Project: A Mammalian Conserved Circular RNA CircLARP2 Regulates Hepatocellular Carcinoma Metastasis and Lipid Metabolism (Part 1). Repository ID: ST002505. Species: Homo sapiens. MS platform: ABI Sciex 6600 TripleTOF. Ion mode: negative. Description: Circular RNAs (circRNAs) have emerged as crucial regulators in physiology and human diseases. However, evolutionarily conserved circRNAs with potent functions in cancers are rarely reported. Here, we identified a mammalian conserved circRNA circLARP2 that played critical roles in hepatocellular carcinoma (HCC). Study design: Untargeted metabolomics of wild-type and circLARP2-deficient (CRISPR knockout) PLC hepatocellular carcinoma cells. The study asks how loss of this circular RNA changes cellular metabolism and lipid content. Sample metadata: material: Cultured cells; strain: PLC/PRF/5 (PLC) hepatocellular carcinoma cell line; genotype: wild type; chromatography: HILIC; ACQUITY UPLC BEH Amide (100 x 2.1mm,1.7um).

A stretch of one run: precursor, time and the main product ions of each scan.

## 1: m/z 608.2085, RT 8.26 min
mz 168.0434 h 999 | mz 242.0802 h 440 | mz 59.0147 h 130 | mz 282.0327 h 130 | mz 384.9764 h 130 | mz 386.9861 h 130 | mz 158.9264 h 97 | mz 304.0548 h 97 | mz 361.9895 h 97 | mz 385.9778 h 97 | mz 78.9563 h 65 | mz 96.9729 h 65 | mz 122.9843 h 65 | mz 178.9432 h 65.

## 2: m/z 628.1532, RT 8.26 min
mz 202.9557 h 999 | mz 78.9601 h 640 | mz 168.0397 h 640 | mz 242.0780 h 480 | mz 262.0242 h 480 | mz 386.0110 h 480 | mz 445.0766 h 480 | mz 608.0797 h 480 | mz 628.1594 h 320 | mz 122.9828 h 160 | mz 190.9498 h 160 | mz 247.9969 h 160 | mz 263.0282 h 160 | mz 304.0524 h 160.

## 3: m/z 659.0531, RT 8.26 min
mz 194.9471 h 999 | mz 280.0398 h 156 | mz 378.0055 h 156 | mz 176.9320 h 117 | mz 96.9632 h 78 | mz 168.0470 h 78.

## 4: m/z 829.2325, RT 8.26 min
mz 280.0351 h 999 | mz 646.1663 h 270 | mz 463.1011 h 173 | mz 628.1488 h 173 | mz 96.9674 h 138 | mz 194.9412 h 104 | mz 78.9563 h 69.

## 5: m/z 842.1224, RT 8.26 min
mz 194.9471 h 999 | mz 744.1517 h 482 | mz 280.0375 h 479 | mz 378.0082 h 428 | mz 646.1591 h 238 | mz 646.1841 h 238 | mz 561.0635 h 179 | mz 659.0599 h 179 | mz 96.9687 h 119 | mz 176.9302 h 119 | mz 78.9551 h 60 | mz 292.9294 h 60 | mz 360.0086 h 60 | mz 475.9709 h 60.

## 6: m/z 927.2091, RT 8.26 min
mz 194.9471 h 999 | mz 744.1402 h 539 | mz 646.1591 h 496 | mz 829.2169 h 472 | mz 280.0328 h 440 | mz 829.2411 h 289 | mz 378.0082 h 182 | mz 561.0702 h 182 | mz 726.1506 h 137 | mz 909.2157 h 137 | mz 927.1962 h 137 | mz 96.9674 h 91 | mz 176.9283 h 91 | mz 543.0577 h 91.

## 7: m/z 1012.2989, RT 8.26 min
mz 829.2411 h 999 | mz 646.1699 h 388 | mz 280.0375 h 230 | mz 811.2448 h 230 | mz 811.2007 h 184 | mz 194.9510 h 138 | mz 628.1664 h 138 | mz 830.2206 h 92 | mz 176.9189 h 46 | mz 176.9414 h 46 | mz 463.0799 h 46 | mz 463.1101 h 46 | mz 647.1561 h 46 | mz 744.1440 h 46.

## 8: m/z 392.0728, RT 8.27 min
mz 78.9626 h 999 | mz 168.9883 h 999 | mz 228.0274 h 999 | mz 96.9688 h 500 | mz 112.0073 h 500 | mz 324.0733 h 500.

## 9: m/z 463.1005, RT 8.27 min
mz 96.9702 h 999 | mz 78.9576 h 245 | mz 78.9626 h 81 | mz 176.9321 h 81 | mz 122.9844 h 54 | mz 145.0661 h 54 | mz 280.0376 h 54.

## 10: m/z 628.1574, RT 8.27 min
mz 202.9558 h 999 | mz 445.0827 h 984 | mz 262.0243 h 708 | mz 78.9614 h 381 | mz 122.9844 h 254 | mz 216.9265 h 254 | mz 386.0111 h 254 | mz 158.9211 h 127 | mz 168.0361 h 127 | mz 198.9125 h 127 | mz 248.0147 h 127 | mz 356.0181 h 127 | mz 385.9918 h 127 | mz 525.0690 h 127.

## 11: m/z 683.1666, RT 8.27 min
mz 683.1714 h 999 | mz 280.0329 h 345 | mz 433.1022 h 322 | mz 96.9674 h 258 | mz 554.1391 h 258 | mz 665.1670 h 193 | mz 261.1335 h 129 | mz 304.0525 h 129 | mz 304.0672 h 129 | mz 306.0723 h 129 | mz 383.1261 h 129 | mz 401.1247 h 129 | mz 433.1227 h 129 | mz 449.0847 h 129.

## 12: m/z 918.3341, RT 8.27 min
mz 740.1786 h 999 | mz 611.1538 h 228 | mz 741.1805 h 228 | mz 826.2742 h 228 | mz 401.1219 h 152 | mz 433.1140 h 152 | mz 435.1077 h 152 | mz 467.0892 h 152 | mz 467.1043 h 152 | mz 722.1503 h 152 | mz 900.3108 h 152 | mz 143.0474 h 76 | mz 194.9491 h 76 | mz 306.0748 h 76.

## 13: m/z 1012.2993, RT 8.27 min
mz 829.2294 h 999 | mz 811.2091 h 327 | mz 280.0400 h 310 | mz 646.1487 h 309 | mz 628.1597 h 248 | mz 628.1385 h 186 | mz 740.1671 h 186 | mz 918.3099 h 186 | mz 811.1851 h 124 | mz 918.3398 h 124 | mz 96.9674 h 62 | mz 280.0517 h 62 | mz 463.0922 h 62 | mz 628.1772 h 62.

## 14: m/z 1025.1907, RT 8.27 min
mz 927.1967 h 999 | mz 927.2309 h 548 | mz 829.2294 h 470 | mz 744.1290 h 401 | mz 842.1260 h 321 | mz 829.2010 h 241 | mz 194.9432 h 160 | mz 561.0604 h 160 | mz 646.1630 h 160 | mz 659.0422 h 160 | mz 726.1622 h 160 | mz 824.1429 h 160 | mz 830.2412 h 160 | mz 842.0730 h 160.

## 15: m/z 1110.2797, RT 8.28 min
mz 1110.2759 h 999 | mz 927.1967 h 631 | mz 1012.3099 h 582 | mz 829.2294 h 315 | mz 744.1405 h 237 | mz 909.1864 h 237 | mz 194.9471 h 158 | mz 646.1737 h 158 | mz 726.1244 h 158 | mz 909.2330 h 158 | mz 1013.3250 h 158 | mz 1092.2537 h 158 | mz 79.0450 h 79 | mz 280.0235 h 79.

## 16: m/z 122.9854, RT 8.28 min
mz 78.9626 h 999.

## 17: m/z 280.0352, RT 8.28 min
mz 96.9702 h 999 | mz 78.9589 h 634.

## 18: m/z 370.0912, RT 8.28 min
mz 128.0357 h 999 | mz 143.0491 h 599 | mz 76.0005 h 400 | mz 99.0568 h 400 | mz 167.0449 h 400 | mz 171.0752 h 400 | mz 74.0048 h 200 | mz 86.0184 h 200 | mz 88.9836 h 200 | mz 120.0122 h 200 | mz 122.0077 h 200 | mz 127.0487 h 200 | mz 129.0345 h 200 | mz 135.0519 h 200.

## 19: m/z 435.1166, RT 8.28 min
mz 128.0357 h 999 | mz 78.9589 h 666 | mz 179.0373 h 666 | mz 272.0860 h 666 | mz 306.0625 h 666 | mz 401.1331 h 666 | mz 127.0502 h 333 | mz 143.0340 h 333 | mz 143.0491 h 333 | mz 160.0071 h 333 | mz 167.0794 h 333 | mz 171.0734 h 333 | mz 192.0738 h 333 | mz 210.0856 h 333.

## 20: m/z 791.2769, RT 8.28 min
mz 628.1597 h 999 | mz 242.0825 h 791 | mz 168.0416 h 391 | mz 306.0453 h 391 | mz 445.1035 h 391 | mz 425.0631 h 261 | mz 608.2186 h 261 | mz 731.2488 h 261 | mz 59.0136 h 130 | mz 96.9688 h 130 | mz 241.0560 h 130 | mz 280.0282 h 130 | mz 351.1064 h 130 | mz 386.0194 h 130.

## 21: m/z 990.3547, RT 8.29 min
mz 990.3540 h 999 | mz 306.0453 h 158 | mz 242.0759 h 105 | mz 242.0869 h 105 | mz 365.1136 h 52 | mz 445.0590 h 52 | mz 625.0117 h 52 | mz 807.0883 h 52 | mz 973.3413 h 52.

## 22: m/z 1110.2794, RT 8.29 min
mz 1012.2786 h 999 | mz 1012.3099 h 899 | mz 927.1967 h 888 | mz 927.2223 h 742 | mz 744.1290 h 373 | mz 990.3629 h 373 | mz 194.9432 h 280 | mz 829.2455 h 280 | mz 909.1694 h 280 | mz 909.2119 h 280 | mz 1013.2892 h 280 | mz 628.1456 h 186 | mz 726.1357 h 186 | mz 927.1453 h 186.

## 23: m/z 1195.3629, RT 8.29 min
mz 1195.3497 h 999 | mz 1012.2965 h 699 | mz 1012.2652 h 306 | mz 994.2979 h 285 | mz 829.2172 h 171 | mz 1013.3026 h 114 | mz 194.9471 h 57 | mz 249.0625 h 57 | mz 561.0538 h 57 | mz 927.1881 h 57 | mz 994.2314 h 57 | mz 1110.2618 h 57 | mz 1110.3087 h 57 | mz 1110.4210 h 57.

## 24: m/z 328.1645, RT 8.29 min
mz 145.0999 h 999 | mz 78.9613 h 366 | mz 95.9640 h 225 | mz 96.9674 h 112 | mz 111.0057 h 112 | mz 118.9509 h 112 | mz 122.9828 h 112 | mz 123.9930 h 112 | mz 266.0472 h 112 | mz 56.9964 h 56 | mz 60.9890 h 56 | mz 80.9604 h 56 | mz 110.0220 h 56 | mz 128.0356 h 56.

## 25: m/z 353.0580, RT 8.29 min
mz 143.0473 h 999 | mz 145.0965 h 999 | mz 59.0104 h 500 | mz 78.9563 h 500 | mz 96.9660 h 500 | mz 111.0087 h 500 | mz 128.0341 h 500 | mz 177.0255 h 500.

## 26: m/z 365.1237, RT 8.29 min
mz 78.9576 h 999 | mz 96.9687 h 999 | mz 158.9158 h 500 | mz 168.0379 h 500.

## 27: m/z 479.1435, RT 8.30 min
mz 128.0356 h 999 | mz 221.0560 h 999 | mz 245.0560 h 999 | mz 304.0597 h 999 | mz 306.0771 h 999 | mz 120.0122 h 500 | mz 134.0202 h 500 | mz 158.9211 h 500 | mz 175.0121 h 500 | mz 191.0119 h 500 | mz 254.0679 h 500 | mz 282.0987 h 500 | mz 288.0535 h 500 | mz 350.0986 h 500.

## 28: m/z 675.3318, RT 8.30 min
mz 675.3342 h 999 | mz 560.2950 h 167 | mz 657.3260 h 167 | mz 128.0309 h 83.

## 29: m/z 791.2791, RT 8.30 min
mz 628.1594 h 999 | mz 242.0758 h 591 | mz 306.0501 h 473 | mz 168.0415 h 355 | mz 425.0746 h 355 | mz 445.0914 h 355 | mz 78.9601 h 236 | mz 351.1221 h 236 | mz 426.0224 h 236 | mz 445.0647 h 236 | mz 675.3087 h 236 | mz 122.9812 h 118 | mz 243.0869 h 118 | mz 280.0234 h 118.

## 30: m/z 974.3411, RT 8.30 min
mz 628.1418 h 999 | mz 628.1206 h 967 | mz 242.0758 h 774 | mz 914.3198 h 774 | mz 791.1163 h 580 | mz 811.1927 h 580 | mz 811.2048 h 580 | mz 168.0415 h 387 | mz 306.0476 h 387 | mz 425.0601 h 387 | mz 855.2328 h 387 | mz 425.0833 h 193 | mz 445.0736 h 193 | mz 672.1429 h 193.
